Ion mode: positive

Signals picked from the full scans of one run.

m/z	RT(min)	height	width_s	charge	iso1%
508.338	6.13	9.7e3	4	1	28
273.646	6.13	2.9e3	3	-	-
273.955	6.13	2.4e3	5	-	-
313.272	6.14	9.6e3	4	1	23
273.650	6.14	2.9e3	3	-	-
758.571	6.14	2.5e3	7	-	-
454.292	6.14	1.0e4	3	1	21
246.623	6.14	3.1e3	4	-	-
570.354	6.15	5.9e3	3	1	31
546.353	6.15	3.0e3	3	1	43
462.297	6.16	7.8e3	3	-	-
268.660	6.16	6.5e3	4	2	35
336.220	6.16	5.8e3	3	1	25
335.189	6.16	3.0e3	5	-	-
184.072	6.17	1.5e4	2	-	-
309.621	6.17	1.4e4	3	2	30
597.281	6.17	9.1e3	3	1	27
279.089	6.17	8.5e3	3	-	-
240.099	6.17	8.4e3	3	-	-
301.635	6.17	5.7e3	3	2	40
515.311	6.17	4.5e3	3	2	62
564.312	6.17	3.9e3	3	1	42
603.292	6.17	3.2e3	3	-	-
459.249	6.17	2.8e3	3	-	-
255.945	6.17	9.3e3	3	-	-
534.294	6.17	4.4e3	3	1	30
256.954	6.17	3.6e3	4	-	-
318.623	6.17	3.6e3	4	-	-
295.192	6.17	3.0e3	3	-	-
318.118	6.17	2.7e3	3	-	-
276.650	6.18	9.1e3	3	-	-
515.318	6.18	4.4e3	3	2	63
125.087	6.20	4.3e3	2	-	-
332.329	6.20	2.6e3	4	-	-
111.009	6.20	2.5e3	5	-	-
217.104	6.21	4.4e3	3	-	-
255.942	6.22	9.9e3	5	-	-
413.268	6.22	2.5e3	13	-	-
758.564	6.22	2.4e3	5	-	-
354.286	6.22	3.1e3	12	-	-
482.238	6.23	2.6e3	2	-	-
290.945	6.23	2.5e3	8	-	-
125.083	6.23	4.4e3	8	-	-
285.221	6.23	3.8e3	4	-	-
234.040	6.23	3.0e3	7	-	-
126.990	6.24	4.1e3	5	-	-
301.073	6.24	4.0e3	49	-	-
796.537	6.25	1.1e4	3	1	47
801.496	6.25	2.9e3	4	1	48
292.653	6.25	9.0e3	3	2	37
605.551	6.25	5.4e3	7	1	46
256.954	6.25	3.2e3	16	-	-
255.945	6.26	9.0e3	2	-	-
217.104	6.26	4.2e3	4	-	-
327.230	6.26	3.5e3	5	-	-
757.468	6.26	1.4e4	3	1	36
100.510	6.26	2.6e3	37	-	-
331.177	6.26	2.5e3	3	-	-
255.010	6.26	2.5e3	5	-	-
329.207	6.27	5.5e3	3	-	-
316.229	6.27	2.9e3	3	-	-
492.237	6.27	8.8e3	3	-	-
151.095	6.27	5.6e3	3	-	-
375.206	6.27	4.3e3	3	1	24
736.517	6.27	3.9e3	4	1	40
729.412	6.27	3.3e3	4	1	42
401.286	6.27	2.9e3	4	-	-
490.221	6.27	2.8e3	4	-	-
449.195	6.28	9.0e3	3	1	22
691.466	6.28	4.3e3	3	-	-
255.628	6.28	4.1e3	3	-	-
436.282	6.28	1.5e4	3	1	21
380.334	6.28	8.1e3	3	1	21
692.484	6.28	6.0e3	4	-	-
366.337	6.28	4.1e3	2	-	-
568.336	6.28	2.8e3	4	1	37
327.120	6.29	3.6e3	4	-	-
647.436	6.29	8.0e3	4	-	-
685.390	6.29	5.2e3	4	1	39
664.725	6.29	3.6e3	3	-	-
343.194	6.29	3.6e3	3	2	47
987.566	6.29	2.5e3	2	-	-
277.665	6.30	9.1e3	4	-	-
258.640	6.30	8.6e3	4	2	36
665.258	6.30	5.6e3	4	1	36
105.111	6.30	5.5e3	8	-	-
291.616	6.30	3.8e3	3	2	28
259.147	6.30	3.0e3	4	-	-
648.268	6.30	2.9e3	4	1	52
468.770	6.30	2.8e3	4	1	46
259.658	6.31	1.2e4	3	2	44
318.118	6.31	1.1e4	4	1	32
318.619	6.31	9.8e3	3	2	34
502.345	6.31	7.9e3	4	1	38
534.790	6.31	6.0e3	3	1	30
500.766	6.31	6.0e3	2	-	-
351.202	6.31	5.7e3	3	3	56
805.463	6.31	5.3e3	3	2	77
599.444	6.31	4.9e3	2	-	-
302.633	6.31	4.0e3	4	-	-
515.546	6.31	3.9e3	2	-	-
342.335	6.31	3.9e3	3	-	-
522.794	6.31	3.8e3	3	-	-
296.621	6.31	3.6e3	4	-	-
319.608	6.31	3.3e3	4	2	36
260.658	6.31	3.0e3	3	-	-
268.318	6.31	3.0e3	3	-	-
311.617	6.31	2.9e3	3	2	51
314.026	6.31	2.5e3	3	-	-
351.867	6.31	2.5e3	3	-	-
991.669	6.31	1.6e4	3	1	57
289.177	6.31	1.3e4	5	2	44
267.943	6.31	1.2e4	3	-	-
518.732	6.31	1.1e4	2	-	-
177.956	6.31	1.1e4	4	-	-
269.643	6.31	1.1e4	3	-	-
557.799	6.31	1.0e4	3	2	49
765.980	6.31	9.9e3	2	2	93
524.298	6.31	9.5e3	3	2	40
602.274	6.31	8.5e3	4	-	-
374.187	6.31	8.3e3	4	2	37
565.781	6.31	8.1e3	3	-	-
648.464	6.31	7.5e3	4	1	42
498.087	6.31	6.3e3	2	-	-
618.245	6.31	6.1e3	4	-	-
797.477	6.31	5.3e3	3	2	86
321.182	6.31	4.6e3	5	2	32
525.297	6.31	4.5e3	3	2	40
664.242	6.31	4.3e3	4	-	-
570.266	6.31	4.2e3	4	-	-
482.735	6.31	4.2e3	3	2	50
595.260	6.31	4.1e3	4	-	-
557.286	6.31	4.0e3	4	-	-
543.268	6.31	3.8e3	3	2	46
754.985	6.31	3.8e3	3	2	94
326.110	6.31	3.7e3	4	2	40
275.634	6.31	3.6e3	2	-	-
682.249	6.31	3.0e3	5	-	-
140.542	6.31	2.9e3	4	-	-
290.175	6.31	2.9e3	3	-	-
136.931	6.31	2.8e3	5	-	-
314.031	6.31	2.8e3	3	-	-
788.976	6.31	2.5e3	2	-	-
564.768	6.31	2.4e3	3	-	-
480.307	6.32	1.1e4	4	-	-
586.301	6.32	8.0e3	4	1	39
620.690	6.32	6.9e3	3	-	-
641.362	6.32	6.6e3	4	1	37
297.145	6.32	5.6e3	4	2	36
619.258	6.32	5.5e3	2	1	36
148.532	6.32	3.9e3	4	-	-
304.608	6.32	3.6e3	4	-	-
278.167	6.32	3.2e3	3	-	-
159.945	6.32	3.0e3	4	-	-
603.410	6.32	1.1e4	4	-	-
339.288	6.32	8.0e3	4	1	23
240.099	6.32	4.7e3	5	-	-
317.610	6.32	3.4e3	5	-	-
681.233	6.32	3.4e3	3	-	-
475.214	6.32	3.1e3	4	-	-
296.056	6.32	2.9e3	4	-	-
298.144	6.32	2.6e3	4	-	-
576.655	6.33	1.1e4	3	-	-
528.320	6.33	8.5e3	3	2	59
435.305	6.33	7.0e3	3	2	53
604.437	6.34	1.3e4	4	-	-
402.356	6.34	6.8e3	4	1	27
299.167	6.34	6.1e3	4	2	25
272.662	6.34	4.2e3	3	-	-
554.311	6.34	2.6e3	4	-	-
306.127	6.34	2.4e3	6	-	-
332.329	6.35	1.4e4	3	1	24
606.307	6.35	7.0e3	3	-	-
322.629	6.35	4.0e3	4	-	-
611.248	6.35	2.4e3	6	-	-
532.618	6.35	1.1e4	3	-	-
365.135	6.35	9.1e3	10	1	23
553.312	6.36	9.0e3	4	-	-
555.295	6.36	3.8e3	5	1	35
509.285	6.36	7.1e3	5	1	31
488.583	6.36	4.8e3	3	-	-
255.140	6.36	4.1e3	4	2	30
546.361	6.36	3.5e3	5	-	-
493.540	6.36	2.5e3	3	-	-
437.201	6.37	7.9e3	5	-	-
465.259	6.37	6.3e3	4	1	28
385.309	6.37	2.7e3	7	-	-
271.154	6.37	8.3e3	5	1	18
356.277	6.38	5.1e3	3	-	-
405.467	6.38	4.7e3	3	-	-
377.206	6.38	3.9e3	5	-	-
126.990	6.38	3.9e3	55	-	-
282.903	6.38	3.6e3	9	-	-
449.505	6.38	3.5e3	3	-	-
121.064	6.38	2.7e3	5	-	-
400.303	6.38	1.4e4	3	-	-
384.306	6.38	1.0e4	6	-	-
184.002	6.38	9.0e3	48	-	-
272.933	6.38	5.9e3	11	-	-
277.212	6.39	5.1e3	3	-	-
